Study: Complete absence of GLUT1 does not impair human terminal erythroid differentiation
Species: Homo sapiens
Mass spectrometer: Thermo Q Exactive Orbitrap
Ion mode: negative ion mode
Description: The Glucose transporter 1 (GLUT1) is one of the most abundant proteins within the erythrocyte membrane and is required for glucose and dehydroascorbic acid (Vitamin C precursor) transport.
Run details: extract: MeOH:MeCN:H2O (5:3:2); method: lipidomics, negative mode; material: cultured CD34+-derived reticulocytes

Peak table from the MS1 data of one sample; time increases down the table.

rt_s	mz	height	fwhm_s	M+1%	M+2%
3	233.129	9.8e3	4	-	-
3	187.087	9.9e3	3	-	-
4	219.088	1.1e4	9	-	-
4	299.027	1.1e4	10	-	-
6	278.184	1.3e4	8	-	-
6	150.889	1.2e4	9	-	-
6	158.089	1.2e4	5	-	-
6	135.019	9.6e3	3	-	-
6	241.870	9.1e3	3	-	-
6	130.086	8.3e3	3	-	-
6	281.151	1.1e4	5	-	-
6	178.087	8.9e3	5	-	-
7	191.101	8.3e3	4	-	-
8	257.140	1.1e4	5	-	-
8	190.859	1.0e4	5	-	-
8	156.077	9.4e3	3	-	-
8	130.050	9.3e3	3	-	-
8	191.128	9.2e3	5	-	-
8	212.140	1.2e4	11	-	-
8	200.082	1.2e4	10	-	-
8	265.156	9.5e3	3	-	-
8	314.078	1.1e4	8	-	-
8	264.172	1.0e4	4	-	-
8	301.144	9.7e3	5	-	-
8	197.082	9.4e3	3	-	-
8	183.066	9.3e3	10	-	-
9	243.953	1.2e4	6	-	-
9	187.087	1.1e4	5	-	-
9	274.156	1.1e4	6	-	-
9	192.102	9.9e3	4	-	-
9	282.146	9.7e3	3	-	-
9	172.062	9.6e3	3	-	-
9	210.113	1.3e4	6	-	-
9	292.167	1.1e4	8	-	-
9	153.091	1.1e4	3	-	-
9	209.104	1.1e4	8	-	-
10	174.954	9.2e3	3	-	-
10	294.182	8.8e3	3	-	-
10	298.247	1.1e4	4	-	-
10	877.125	1.1e4	3	-	-
